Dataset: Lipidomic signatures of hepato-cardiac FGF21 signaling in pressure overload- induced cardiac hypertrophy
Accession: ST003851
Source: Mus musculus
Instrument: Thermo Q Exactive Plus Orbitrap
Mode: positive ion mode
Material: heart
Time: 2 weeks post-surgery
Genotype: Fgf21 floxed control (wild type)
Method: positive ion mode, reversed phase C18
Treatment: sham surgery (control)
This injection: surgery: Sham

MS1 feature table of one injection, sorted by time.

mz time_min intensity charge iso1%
816.5891 7.33 2.8e7 1 56
784.5789 7.35 3.2e8 1 44
720.5545 7.47 1.6e7 1 41
792.5857 7.51 1.3e8 1 50
766.5374 7.55 8.1e7 1 47
808.5828 7.67 7.2e7 1 50
716.5235 7.67 4.5e7 1 41
818.6041 7.67 2.5e7 1 53
1464.0401 7.67 4.1e6 1 92
792.5541 7.67 3.4e6 1 46
743.6072 7.67 3.0e6 1 47
748.5245 7.73 4.4e8 1 41
766.5731 7.73 9.6e7 1 50
1496.0451 7.73 1.4e7 1 78
746.5713 7.75 9.6e6 - -
747.5747 7.80 3.3e6 - -
778.5380 7.83 2.0e7 1 46
742.5390 7.88 4.7e7 1 45
796.5833 7.92 3.4e7 1 48
774.5413 7.94 1.2e8 1 44
810.5986 7.94 1.5e7 1 49
822.5999 8.03 3.6e6 1 52
750.5436 8.10 1.5e7 1 45
766.5395 8.10 1.1e7 1 44
742.5753 8.13 1.8e7 1 46
768.5898 8.13 1.8e7 1 48
804.5899 8.25 5.2e6 1 49
794.6049 8.27 2.4e7 1 48
772.5849 8.27 2.1e7 1 45
776.5596 8.30 3.7e6 1 52
856.5787 8.30 3.1e6 1 49
724.5283 8.36 1.2e8 1 42
810.6011 8.36 2.8e7 1 50
184.0729 8.39 1.0e7 1 6
834.5955 8.42 3.0e9 1 49
731.6069 8.42 1.6e8 1 45
208.7736 8.42 3.8e6 - -
744.5890 8.47 1.8e7 1 43
792.5536 8.47 7.1e6 1 46
754.5368 8.48 4.6e6 1 45
750.5420 8.51 5.4e7 1 47
860.6126 8.51 1.1e7 1 57
768.5528 8.51 3.1e6 1 38
734.5649 8.58 5.8e8 1 42
1468.1285 8.58 1.6e7 1 90
682.5405 8.66 4.8e6 - -
776.5566 8.71 5.6e6 1 45
1494.1441 8.72 4.8e6 1 88
184.0730 8.76 3.6e6 - -
700.5280 8.78 1.4e7 1 40
757.6247 8.82 1.8e7 1 32
760.5813 8.86 8.9e8 1 45
782.5646 8.87 5.0e6 1 45
752.5604 8.89 4.1e6 - -
762.5423 8.92 9.0e6 1 55
538.5189 8.94 6.2e6 1 37
520.5081 8.94 4.5e6 1 37
184.0730 8.99 6.9e6 - -
726.5430 9.02 5.7e6 1 46
184.0730 9.08 7.6e6 - -
810.5969 9.09 1.5e9 1 51
792.5530 9.09 1.2e9 1 48
651.5342 9.09 6.7e6 1 51
818.5661 9.18 1.3e7 1 53
790.5602 9.20 4.3e6 1 46
836.6134 9.21 1.6e8 1 54
750.5435 9.23 8.6e6 1 43
848.6139 9.23 3.7e6 1 52
733.6222 9.41 5.5e6 1 42
818.6036 9.48 2.5e7 1 51
786.5958 9.50 8.2e8 1 47
184.0730 9.50 3.6e6 - -
813.6185 9.53 4.8e6 1 25
718.5385 9.55 1.8e7 1 39
663.4542 9.57 5.0e7 1 47
680.4803 9.57 1.4e7 1 42
808.5801 9.57 5.0e6 1 53
750.5589 9.59 7.9e7 1 51
764.5746 9.59 4.5e7 1 55
708.5119 9.59 1.6e7 1 44
722.5272 9.59 1.3e7 1 48
736.5429 9.59 4.9e6 1 50
778.5910 9.59 3.3e6 1 51
768.5516 9.77 4.2e8 1 42
848.6154 9.77 3.7e7 1 55
745.6226 9.78 2.9e7 1 45
627.5345 9.78 3.9e6 1 45
744.5546 9.83 1.1e7 1 43
718.5754 9.84 2.1e7 1 45
794.5677 9.88 2.6e7 1 50
748.5860 9.93 6.0e6 1 43
634.5413 9.96 1.0e7 1 43
820.6207 10.08 1.0e7 1 51
862.6311 10.16 5.2e6 1 53
744.5554 10.21 7.3e7 1 44
836.6142 10.21 6.2e7 1 53
744.5892 10.21 2.8e7 1 44
771.6396 10.24 6.9e6 1 41
776.5531 10.28 3.0e8 1 47
812.6145 10.28 7.8e7 1 54
752.5594 10.28 1.2e7 1 46
774.6033 10.28 8.6e6 - -
794.6042 10.28 6.7e6 1 49
720.5913 10.30 2.8e7 1 42
802.5743 10.35 3.9e6 1 52
806.5700 10.44 6.6e6 1 48
824.6163 10.54 4.7e6 1 50
746.6068 10.56 1.1e7 1 45
658.5418 10.61 4.6e6 1 43
778.5745 10.81 9.1e6 1 46
794.5685 10.91 1.6e7 1 53
796.6214 10.93 4.8e6 1 50
702.5445 10.96 1.1e7 1 45
770.5702 10.99 6.7e6 1 46
800.6163 11.09 4.6e6 - -
752.5581 11.12 4.0e7 1 41
838.6313 11.18 1.5e7 1 51
728.5600 11.24 7.7e6 1 45
862.6314 11.24 6.7e6 1 54
759.6326 11.25 9.9e7 1 43
778.5733 11.25 1.2e7 1 47
785.6519 11.25 3.5e6 1 49
684.2035 11.25 3.1e6 1 58
781.6182 11.33 3.9e6 1 46
772.6209 11.39 7.3e6 1 48
784.5823 11.47 3.0e6 1 42
762.5972 11.49 5.0e7 1 39
728.5598 11.69 1.2e7 1 46
811.6661 11.70 3.4e7 1 54
788.6112 11.78 2.9e8 1 46
785.6558 11.78 1.4e7 1 31
810.5965 11.84 6.6e6 1 48
796.5826 11.93 6.7e6 1 47
566.5506 11.96 3.8e6 1 37
610.5417 12.13 1.3e7 1 42
615.4962 12.13 8.8e6 1 42
814.6314 12.28 7.7e6 1 49
636.5577 12.45 9.0e6 1 43
641.5123 12.45 5.9e6 1 44
592.5674 12.48 3.3e6 1 41
746.5709 12.62 1.3e7 1 46
773.6530 13.06 1.8e7 1 48
780.5906 13.17 1.3e7 1 47
830.6054 13.17 4.2e6 1 53
829.6787 13.17 3.7e6 1 49
848.6522 13.17 3.3e6 1 62
804.5893 13.21 3.3e7 1 69
799.6690 13.21 1.6e7 1 46
802.6323 13.21 5.2e6 1 49
626.5355 13.21 3.3e6 1 42
748.6221 13.24 1.2e7 1 45
686.5727 13.28 1.4e7 - -
807.6091 13.31 3.2e6 1 23
652.5518 13.35 3.7e7 1 44
730.5751 13.35 3.4e7 1 48
694.5984 13.35 1.1e7 1 44
774.6372 13.35 6.5e6 1 48
680.5831 13.35 5.7e6 1 44
736.6449 13.35 4.6e6 1 49
720.6138 13.35 3.9e6 1 45
780.5904 13.38 1.9e7 1 46
758.2218 13.38 4.3e6 1 67
824.6505 13.38 4.2e6 1 53
835.6643 13.38 3.1e6 - -
813.6793 13.42 3.2e8 1 49
184.0730 13.42 6.0e6 1 5
787.6646 13.45 3.2e8 1 42
704.5833 13.45 7.6e7 1 48
678.5670 13.45 2.1e7 1 45
612.5562 13.45 2.0e7 - -
746.6294 13.45 9.8e6 1 48
732.6137 13.45 4.9e6 1 54
774.6607 13.45 4.3e6 1 45
809.6508 13.45 3.2e6 1 48
662.5726 13.49 5.7e7 1 45
816.6469 13.49 2.5e7 1 52
790.6322 13.49 1.0e7 1 50
800.6564 13.49 9.6e6 1 50
341.3043 13.49 3.8e6 - -
688.5871 13.49 3.0e6 1 39
756.5905 13.52 6.1e6 1 45
782.6068 13.52 3.3e6 1 50
728.5833 13.55 1.2e7 1 46
638.5725 13.59 2.4e7 1 43
594.5823 13.59 2.0e7 1 44
810.6824 13.59 1.0e7 1 50
832.6625 13.59 3.9e6 1 52
792.6709 13.59 3.1e6 1 50
784.6662 13.62 1.1e7 - -
774.6014 13.62 5.0e6 1 43
646.6138 13.66 1.7e7 - -
620.5986 13.66 1.2e7 1 45
602.5876 13.66 6.2e6 1 46
816.7026 13.66 5.9e6 1 24
789.6837 13.69 9.3e6 1 45
628.5520 13.73 1.5e7 1 42
670.5985 13.73 6.6e6 1 44
712.6458 13.73 3.2e6 1 44
827.6991 13.73 3.2e6 1 53
801.6788 13.76 9.5e7 1 41
823.6652 13.76 3.3e6 1 46
654.5678 13.80 2.6e7 1 45
696.6143 13.80 8.6e6 1 47
682.5989 13.80 3.9e6 1 44
680.5807 13.87 2.1e8 1 46
722.6292 13.87 4.6e7 1 51
750.6606 13.87 2.0e7 1 49
764.6757 13.87 2.0e7 1 52
685.5360 13.87 1.0e7 1 44
736.6446 13.87 6.8e6 1 47
721.6091 13.87 4.2e6 - -
608.5976 13.87 3.8e6 - -
798.6813 13.91 3.8e6 - -
663.4539 13.91 3.2e6 1 42
706.5970 13.94 8.8e7 1 49
748.6452 13.94 2.4e7 1 51
732.6144 13.94 2.1e7 1 53
734.6290 13.94 1.3e7 1 47
790.6913 13.94 9.7e6 1 54
776.6749 13.94 8.9e6 1 58
711.5524 13.94 5.5e6 1 43
774.6605 13.94 4.5e6 1 54
762.6604 13.94 3.1e6 1 55
647.4593 13.98 2.3e7 1 47
750.5590 13.98 9.0e6 1 51
634.6142 13.98 8.3e6 1 46
764.5744 13.98 5.5e6 1 52
616.6033 13.98 4.1e6 1 42
756.6142 14.01 4.1e6 1 54
815.6936 14.05 2.1e8 1 47
828.6893 14.05 1.6e7 1 52
744.5929 14.05 9.4e6 1 53
640.5875 14.05 5.5e6 - -
837.6804 14.08 4.8e6 1 50
648.6298 14.12 2.5e7 1 46
630.6189 14.12 1.2e7 1 48
694.5990 14.12 7.2e6 1 42
735.7346 14.12 4.1e6 - -
844.6782 14.12 3.4e6 1 51
622.6144 14.15 3.2e7 1 45
812.6965 14.15 1.8e7 - -
604.6036 14.15 1.8e7 1 43
834.6789 14.15 5.4e6 - -
830.7075 14.22 3.1e6 1 54
656.5824 14.29 9.4e7 1 46
698.6295 14.29 2.0e7 1 45
269.2258 14.29 1.6e7 - -
740.6761 14.29 9.2e6 1 50
711.6320 14.29 4.6e6 - -
383.3149 14.29 4.4e6 - -
727.6641 14.29 4.4e6 1 25
661.5373 14.29 4.3e6 - -
708.6118 14.33 2.0e8 1 50
682.5972 14.33 1.9e8 1 47
724.6445 14.33 3.2e7 1 47
766.6912 14.33 1.4e7 1 52
713.5679 14.33 1.1e7 1 46
753.6791 14.33 7.9e6 1 23
687.5524 14.33 6.3e6 1 43
409.3305 14.33 3.7e6 - -
749.6397 14.33 3.7e6 - -
829.7150 14.33 3.2e6 1 45
734.6290 14.36 4.1e7 1 57
776.6760 14.36 1.1e7 1 52
762.6602 14.36 5.3e6 1 50
818.7220 14.36 5.0e6 1 55
804.7074 14.36 4.9e6 1 54
739.5843 14.36 3.6e6 1 47
750.6605 14.39 2.8e7 1 52
778.6914 14.39 1.4e7 1 55
792.7071 14.39 1.2e7 1 51
760.6449 14.39 6.1e6 1 50
764.6759 14.39 3.8e6 1 47
636.6297 14.42 1.8e7 - -
814.6669 14.46 5.3e7 1 56
696.6148 14.49 7.1e6 1 47
722.6302 14.57 3.7e6 1 48
872.7100 14.62 5.0e6 1 51
650.6443 14.66 6.8e7 1 46
632.6345 14.66 3.5e7 - -
684.6143 14.69 6.0e7 1 46
752.6758 14.69 2.5e7 1 51
780.7072 14.69 1.4e7 1 49
726.6601 14.69 1.2e7 1 45
794.7229 14.69 9.7e6 1 52
754.6922 14.69 6.1e6 1 53
768.7072 14.69 5.1e6 - -
766.6922 14.69 3.4e6 1 54
710.6289 14.73 1.2e8 1 52
736.6444 14.73 7.3e7 1 55
778.6917 14.73 1.5e7 1 52
806.7235 14.73 8.4e6 1 55
820.7377 14.73 6.2e6 1 56
886.7485 14.73 3.6e6 1 58
762.6605 14.76 1.9e7 1 50
812.6498 14.80 7.9e8 1 58
795.6279 14.80 3.8e8 1 57
197.0805 14.80 6.9e7 - -
854.7003 14.80 3.1e7 1 61
840.6843 14.80 1.7e7 1 63
788.6767 14.80 1.6e7 1 52
645.4876 14.80 1.0e7 1 42
399.2521 14.80 9.2e6 - -
854.6832 14.80 7.7e6 - -
882.7323 14.80 7.5e6 - -
853.6807 14.80 7.3e6 - -
839.6643 14.80 6.6e6 1 75
896.7472 14.80 6.3e6 1 77
868.7162 14.80 4.2e6 1 69
671.5029 14.80 4.2e6 1 50
1464.9878 14.80 3.1e6 1 112
647.5037 14.86 6.9e7 1 47
269.2257 14.86 2.1e7 - -
1497.9772 14.86 9.9e6 1 68
890.7802 14.86 5.5e6 1 60
864.7646 14.86 5.0e6 1 55
838.6915 14.86 3.1e6 1 61
940.7379 14.86 3.1e6 1 63
815.6958 14.89 7.7e6 - -
864.7076 14.89 4.2e6 1 60
932.8271 14.89 3.5e6 1 65
623.5031 14.93 6.7e6 1 46
1491.0031 14.93 5.8e6 1 86
750.6606 14.93 5.0e6 1 52
724.6447 14.93 3.6e6 1 39
1473.9740 14.93 3.6e6 1 91
960.8581 14.93 3.0e6 1 67
966.7527 14.97 1.2e7 1 69
573.4874 14.97 3.8e6 1 40
1440.9887 14.97 3.7e6 1 92
599.5031 15.00 2.2e8 1 43
1467.0040 15.00 1.0e8 1 90
1449.9779 15.00 6.5e7 1 91
840.7071 15.00 1.3e7 1 57
916.7377 15.00 7.9e6 1 59
890.7226 15.00 6.8e6 1 58
1042.7840 15.00 6.8e6 1 75
866.7798 15.00 6.4e6 1 61
888.7643 15.00 5.1e6 1 67
1016.7683 15.00 5.1e6 1 73
862.7491 15.00 4.3e6 1 57
906.7745 15.00 3.0e6 1 59
892.7946 15.04 6.9e6 1 61
934.7851 15.04 5.6e6 - -
962.8158 15.04 4.2e6 - -
940.7374 15.04 3.7e6 1 66
575.5029 15.04 3.4e6 - -
934.8424 15.04 3.1e6 1 61
738.6612 15.07 5.5e7 1 52
942.7529 15.07 4.0e7 1 67
712.6454 15.07 2.1e7 1 46
625.5187 15.07 9.6e6 1 40
780.7073 15.07 7.8e6 1 50
1493.0185 15.07 6.9e6 1 76
942.7313 15.07 6.2e6 1 78
1475.9918 15.07 5.4e6 1 91
918.8112 15.07 4.4e6 1 56
984.8007 15.07 4.1e6 1 72
754.6918 15.07 3.0e6 1 51
764.6750 15.10 1.0e8 1 56
992.7688 15.10 5.8e7 1 70
806.7231 15.10 1.3e7 1 52
834.7547 15.10 9.8e6 1 52
848.7700 15.10 6.0e6 1 51
1034.8164 15.10 4.2e6 1 69
916.7956 15.10 3.4e6 1 63
790.6911 15.14 6.4e7 1 51
866.7229 15.14 1.8e7 1 59
832.7387 15.14 7.8e6 1 58
1018.7848 15.14 3.7e6 1 77
874.7858 15.14 3.5e6 1 63
816.7045 15.17 1.0e8 1 47
858.7544 15.17 1.1e7 1 60
900.8007 15.17 4.9e6 1 67
601.5184 15.21 6.2e7 1 40
1469.0194 15.21 5.5e7 1 88
1451.9928 15.21 3.4e7 1 87
843.7112 15.21 5.4e6 - -
1443.0043 15.21 3.6e6 1 86
842.7209 15.24 1.7e8 1 44
918.7531 15.24 5.2e7 1 64
968.7688 15.24 3.0e7 1 70
994.7843 15.24 2.9e7 1 70
884.7697 15.24 1.4e7 1 59
918.7324 15.24 1.3e7 1 70
912.8006 15.24 1.3e7 1 62
627.5344 15.24 8.7e6 1 48
926.8161 15.24 5.7e6 1 68
968.7445 15.24 5.3e6 1 67
1495.0338 15.24 5.1e6 1 75
960.8011 15.24 4.8e6 1 69
994.7594 15.24 4.8e6 1 62
868.7371 15.28 1.8e8 1 47
892.7380 15.28 5.7e7 1 62
910.7851 15.28 1.3e7 1 66
892.7184 15.28 1.2e7 1 72
952.8315 15.28 6.8e6 1 70
1478.0074 15.28 5.6e6 1 90
778.6919 15.28 3.8e6 1 46
894.7472 15.31 4.7e8 1 57
